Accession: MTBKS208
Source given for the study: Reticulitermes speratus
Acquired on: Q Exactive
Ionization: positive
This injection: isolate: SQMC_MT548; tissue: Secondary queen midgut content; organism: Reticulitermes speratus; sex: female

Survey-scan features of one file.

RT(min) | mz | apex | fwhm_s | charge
56.18 | 315.2527 | 2.4e4 | 138 | -
56.18 | 408.7866 | 2.3e4 | 119 | -
56.22 | 659.5138 | 2.8e4 | 115 | -
56.26 | 304.2999 | 2.9e4 | 60 | -
56.29 | 299.2580 | 2.2e4 | 115 | -
56.33 | 304.2662 | 7.3e4 | 21 | -
56.33 | 319.9632 | 2.3e4 | 62 | -
56.33 | 280.1753 | 2.2e4 | 194 | -
56.33 | 494.9470 | 2.2e4 | 27 | -
56.40 | 227.2006 | 2.8e4 | 258 | -
56.44 | 601.9138 | 2.6e4 | 57 | -
56.50 | 467.8350 | 4.3e4 | 150 | -
56.50 | 587.9526 | 3.8e4 | 154 | -
56.50 | 252.1018 | 3.3e4 | 213 | -
56.50 | 527.9071 | 2.8e4 | 53 | -
56.54 | 416.1695 | 2.8e4 | 131 | -
56.57 | 262.0740 | 2.4e4 | 28 | -
56.61 | 253.0339 | 4.1e4 | 203 | -
56.61 | 635.9622 | 2.3e4 | 77 | -
56.65 | 304.2665 | 7.8e4 | 76 | -
56.65 | 318.2276 | 2.5e4 | 135 | -
56.65 | 703.5401 | 2.3e4 | 106 | -
56.72 | 344.1047 | 2.3e4 | 103 | -
56.72 | 405.9259 | 2.2e4 | 222 | -
56.75 | 304.2337 | 5.5e4 | 123 | -
56.75 | 644.8225 | 3.5e4 | 57 | -
56.75 | 227.1640 | 2.4e4 | 483 | -
56.79 | 631.9632 | 6.4e4 | 262 | -
56.79 | 538.0000 | 2.4e4 | 22 | -
56.86 | 251.0370 | 1.1e5 | 431 | -
56.90 | 535.8248 | 5.7e4 | 250 | -
56.90 | 251.0469 | 3.3e4 | 295 | -
56.90 | 304.2717 | 3.2e4 | 43 | -
56.90 | 463.1971 | 2.6e4 | 64 | -
56.90 | 659.5138 | 2.5e4 | 147 | -
56.90 | 494.8116 | 2.3e4 | 122 | -
56.93 | 438.3790 | 6.8e4 | 786 | -
56.93 | 388.3422 | 3.3e4 | 118 | -
56.93 | 287.2049 | 2.7e4 | 73 | -
57.01 | 408.0510 | 4.6e4 | 304 | -
57.01 | 380.0562 | 3.4e4 | 147 | -
57.01 | 370.9817 | 2.4e4 | 101 | -
57.01 | 236.1726 | 2.3e4 | 110 | -
57.04 | 443.0946 | 2.7e4 | 287 | -
57.08 | 335.2214 | 2.6e4 | 56 | -
57.12 | 325.2920 | 4.0e4 | 234 | -
57.12 | 416.1789 | 2.7e4 | 82 | -
57.12 | 447.3471 | 2.6e4 | 162 | -
57.12 | 526.9086 | 2.3e4 | 20 | -
57.19 | 471.0433 | 2.7e4 | 239 | -
57.22 | 232.9675 | 3.5e4 | 118 | -
57.22 | 256.2634 | 3.2e4 | 49 | -
57.22 | 583.9583 | 2.5e4 | 49 | -
57.25 | 396.1624 | 4.5e4 | 365 | -
57.25 | 237.1121 | 3.8e4 | 190 | -
57.25 | 542.9525 | 2.3e4 | 90 | -
57.29 | 457.2228 | 2.8e4 | 45 | -
57.29 | 232.0060 | 2.4e4 | 64 | -
57.33 | 285.1540 | 7.9e4 | 295 | -
57.33 | 304.2337 | 6.4e4 | 78 | -
57.33 | 412.0743 | 2.7e4 | 222 | -
57.36 | 587.8619 | 2.4e4 | 21 | -
57.40 | 298.0166 | 2.7e4 | 152 | -
57.40 | 350.0603 | 2.6e4 | 63 | -
57.44 | 393.0298 | 5.4e4 | 357 | -
57.44 | 238.0637 | 4.9e4 | 254 | -
57.44 | 451.8146 | 3.9e4 | 139 | -
57.47 | 552.8746 | 3.2e4 | 88 | -
57.47 | 262.0742 | 2.4e4 | 93 | -
57.51 | 499.0373 | 7.5e4 | 353 | -
57.51 | 382.0219 | 5.3e4 | 192 | -
57.54 | 337.0504 | 2.6e4 | 53 | -
57.58 | 395.1420 | 5.5e4 | 402 | -
57.62 | 511.8719 | 4.2e4 | 30 | -
57.62 | 400.1197 | 3.1e4 | 293 | -
57.62 | 304.2977 | 2.8e4 | 15 | -
57.62 | 703.5403 | 2.4e4 | 61 | -
57.62 | 453.8100 | 2.4e4 | 25 | -
57.65 | 482.8967 | 3.5e4 | 73 | -
57.65 | 529.8580 | 2.9e4 | 143 | -
57.65 | 304.1855 | 2.6e4 | 41 | -
57.65 | 270.2792 | 2.6e4 | 279 | -
57.65 | 465.1445 | 2.3e4 | 192 | -
57.69 | 572.9077 | 1.1e5 | 217 | -
57.69 | 276.1210 | 6.3e4 | 377 | -
57.69 | 470.8116 | 5.0e4 | 66 | -
57.69 | 245.1747 | 4.3e4 | 644 | -
57.69 | 359.9469 | 2.7e4 | 201 | -
57.73 | 484.8978 | 4.3e4 | 112 | -
57.73 | 485.0111 | 2.9e4 | 22 | -
57.73 | 466.8504 | 2.6e4 | 154 | -
57.73 | 341.0654 | 2.3e4 | 47 | -
57.73 | 242.9456 | 2.3e4 | 23 | -
57.76 | 408.8170 | 2.3e4 | 24 | -
57.79 | 456.2201 | 8.8e4 | 384 | -
57.79 | 332.2794 | 2.8e4 | 165 | -
57.83 | 446.0069 | 3.3e4 | 173 | -
57.83 | 259.0706 | 2.3e4 | 211 | -
57.87 | 257.0947 | 2.9e4 | 118 | -
57.90 | 535.7519 | 3.1e4 | 55 | -
57.90 | 347.9934 | 2.8e4 | 122 | -
57.93 | 537.7468 | 9.9e4 | 217 | -
57.93 | 421.0248 | 3.2e4 | 137 | -
57.93 | 672.8175 | 2.5e4 | 25 | -
57.97 | 531.8535 | 1.2e5 | 264 | -
57.97 | 595.8092 | 3.8e4 | 102 | -
57.97 | 304.1942 | 3.3e4 | 60 | -
57.97 | 539.9535 | 2.6e4 | 32 | -
57.97 | 403.0017 | 2.5e4 | 149 | -
58.00 | 369.1251 | 4.9e4 | 108 | -
58.00 | 242.0348 | 3.6e4 | 145 | -
58.00 | 304.2717 | 3.4e4 | 28 | -
58.00 | 235.0991 | 3.2e4 | 304 | -
58.00 | 381.0188 | 2.7e4 | 102 | -
58.04 | 320.2068 | 2.5e4 | 99 | -
58.04 | 287.2049 | 2.5e4 | 52 | -
58.04 | 582.0032 | 2.4e4 | 51 | -
58.08 | 498.0438 | 4.8e4 | 306 | -
58.08 | 614.1813 | 2.9e4 | 25 | -
58.08 | 354.9328 | 2.4e4 | 135 | -
58.11 | 453.7842 | 6.8e4 | 226 | -
58.11 | 379.9794 | 3.5e4 | 96 | -
58.11 | 436.3423 | 2.6e4 | 102 | -
58.11 | 251.9984 | 2.3e4 | 182 | -
58.15 | 583.9938 | 5.6e4 | 158 | -
58.15 | 582.8317 | 2.3e4 | 56 | -
58.18 | 414.2696 | 2.6e4 | 108 | -
58.18 | 252.2170 | 2.4e4 | 85 | -
58.18 | 236.1128 | 2.3e4 | 92 | -
58.22 | 601.9138 | 2.7e4 | 143 | -
58.25 | 353.0953 | 2.5e4 | 65 | -
58.25 | 386.2226 | 2.3e4 | 84 | -
58.29 | 511.8475 | 1.1e5 | 246 | -
58.29 | 521.7727 | 4.4e4 | 222 | -
58.29 | 532.8555 | 3.0e4 | 98 | -
58.32 | 470.8454 | 1.0e5 | 264 | -
58.32 | 687.8776 | 6.1e4 | 13 | -
58.32 | 550.8759 | 2.4e4 | 102 | -
58.32 | 593.5983 | 2.3e4 | 37 | -
58.36 | 350.3265 | 3.8e4 | 541 | -
58.36 | 565.8507 | 3.1e4 | 61 | -
58.40 | 732.8752 | 3.7e4 | 217 | -
58.40 | 237.1485 | 2.3e4 | 28 | -
58.44 | 304.3034 | 3.2e4 | 99 | -
58.44 | 527.9070 | 3.0e4 | 20 | -
58.44 | 494.9470 | 2.3e4 | 100 | -
58.44 | 255.1590 | 2.2e4 | 176 | -
58.48 | 467.8497 | 4.3e4 | 96 | -
58.52 | 468.8456 | 8.1e4 | 331 | 1
58.52 | 293.8841 | 3.8e4 | 120 | -
58.55 | 412.1779 | 6.0e4 | 412 | 1
58.55 | 521.0203 | 2.9e4 | 205 | -
58.59 | 377.0184 | 1.2e5 | 357 | -
58.59 | 394.0684 | 8.7e4 | 262 | -
58.59 | 581.8301 | 8.4e4 | 283 | -
58.59 | 422.1029 | 7.4e4 | 467 | -
58.59 | 281.1000 | 6.8e4 | 419 | -
58.59 | 481.8883 | 6.5e4 | 209 | -
58.59 | 551.7985 | 5.7e4 | 71 | -
58.59 | 292.1535 | 4.0e4 | 266 | -
58.59 | 627.8203 | 3.5e4 | 57 | -
58.59 | 297.0824 | 3.2e4 | 35 | -
58.59 | 509.8732 | 2.8e4 | 55 | -
58.59 | 583.9584 | 2.5e4 | 97 | -
58.59 | 396.0298 | 2.5e4 | 224 | -
58.59 | 686.8344 | 2.4e4 | 13 | -
58.59 | 471.8464 | 2.3e4 | 111 | -
58.62 | 530.9015 | 8.1e4 | 262 | -
58.62 | 528.8747 | 5.7e4 | 98 | -
58.62 | 472.8410 | 4.5e4 | 33 | -
58.62 | 427.8145 | 4.3e4 | 171 | -
58.62 | 275.0145 | 2.6e4 | 75 | -
58.62 | 570.9090 | 2.6e4 | 272 | -
58.66 | 612.0980 | 3.1e4 | 53 | -
58.66 | 489.0095 | 2.8e4 | 71 | -
58.66 | 373.9986 | 2.6e4 | 85 | -
58.66 | 318.2276 | 2.3e4 | 72 | -
58.69 | 335.9723 | 3.2e4 | 74 | -
58.69 | 304.3089 | 3.0e4 | 43 | -
58.69 | 635.9623 | 2.7e4 | 68 | -
58.69 | 542.9521 | 2.7e4 | 71 | -
58.69 | 320.2068 | 2.3e4 | 66 | -
58.73 | 364.9863 | 1.0e5 | 442 | -
58.73 | 342.2638 | 5.9e4 | 668 | -
58.73 | 330.0790 | 2.6e4 | 59 | -
58.77 | 321.2060 | 3.8e4 | 83 | -
58.77 | 327.9043 | 3.6e4 | 194 | -
58.77 | 312.0684 | 3.0e4 | 125 | -
58.77 | 370.9814 | 2.6e4 | 44 | -
58.77 | 439.3824 | 2.3e4 | 57 | -
58.81 | 598.0462 | 5.0e4 | 241 | -
58.84 | 311.9302 | 3.9e4 | 158 | -
58.84 | 461.9811 | 2.7e4 | 167 | -
58.84 | 516.0547 | 2.7e4 | 95 | -
58.84 | 567.9716 | 2.6e4 | 20 | -
58.87 | 541.9466 | 7.8e4 | 176 | -
58.87 | 500.0413 | 3.1e4 | 173 | -
58.87 | 370.1301 | 2.3e4 | 149 | -
58.91 | 304.2299 | 8.5e4 | 696 | -
58.91 | 531.8722 | 4.4e4 | 173 | -
58.91 | 589.8953 | 3.9e4 | 35 | -
58.91 | 648.0102 | 2.5e4 | 132 | -
58.91 | 494.8117 | 2.3e4 | 132 | -
58.91 | 527.8597 | 2.3e4 | 32 | -
58.95 | 309.8578 | 3.5e4 | 274 | -
58.98 | 455.9967 | 3.1e4 | 55 | -
58.98 | 541.9114 | 2.5e4 | 115 | -
58.98 | 366.9841 | 2.4e4 | 11 | -
59.02 | 256.0869 | 7.7e4 | 461 | -
59.06 | 304.2666 | 7.5e4 | 78 | -
59.06 | 590.9271 | 6.6e4 | 188 | -
59.06 | 313.2735 | 2.2e4 | 31 | -
59.10 | 338.3417 | 1.0e5 | 889 | -
59.10 | 514.8453 | 8.8e4 | 264 | 1
59.10 | 424.0249 | 4.3e4 | 222 | -
59.10 | 292.1329 | 3.0e4 | 201 | -
59.10 | 537.5358 | 2.2e4 | 268 | -
59.13 | 598.8067 | 4.1e4 | 66 | -
59.13 | 657.9246 | 3.4e4 | 132 | -
59.13 | 262.0686 | 3.1e4 | 27 | -
59.13 | 223.1692 | 2.3e4 | 35 | -
59.13 | 593.5988 | 2.2e4 | 31 | -
59.17 | 270.0680 | 1.0e5 | 437 | -
59.17 | 526.4317 | 7.0e4 | 680 | -
59.17 | 304.2337 | 6.4e4 | 24 | -
59.17 | 428.0485 | 3.4e4 | 77 | -
59.17 | 363.9939 | 3.3e4 | 66 | -
59.17 | 655.9257 | 2.7e4 | 35 | -
59.17 | 494.7494 | 2.6e4 | 147 | -
59.17 | 405.2635 | 2.3e4 | 26 | -
59.21 | 355.1179 | 3.6e4 | 192 | -
59.24 | 251.1493 | 8.3e4 | 761 | -
59.24 | 373.1284 | 3.7e4 | 20 | -
59.24 | 304.2718 | 3.1e4 | 13 | -
59.24 | 406.9727 | 2.6e4 | 117 | -
59.28 | 569.9071 | 8.8e4 | 266 | -
59.28 | 295.1521 | 7.4e4 | 365 | -
59.28 | 391.0705 | 5.9e4 | 309 | -
59.28 | 408.7865 | 2.8e4 | 68 | -
59.31 | 282.2790 | 5.4e4 | 578 | -
59.31 | 295.9565 | 2.4e4 | 31 | -
59.31 | 262.0740 | 2.3e4 | 17 | -
59.35 | 363.9674 | 7.5e4 | 331 | -
59.35 | 438.0769 | 5.5e4 | 230 | -
59.35 | 536.9942 | 4.8e4 | 158 | -
59.35 | 405.9259 | 2.4e4 | 92 | -
59.35 | 279.2318 | 2.3e4 | 73 | -
59.39 | 514.0927 | 4.1e4 | 301 | -
59.39 | 382.1105 | 3.6e4 | 169 | -
59.39 | 509.8498 | 2.4e4 | 66 | -
59.43 | 304.2666 | 7.0e4 | 13 | -
59.43 | 420.9888 | 3.4e4 | 26 | -
59.43 | 554.7735 | 2.9e4 | 106 | -
59.46 | 278.1015 | 4.4e4 | 256 | -
59.46 | 527.9070 | 2.7e4 | 37 | -
59.46 | 410.7874 | 2.6e4 | 230 | -
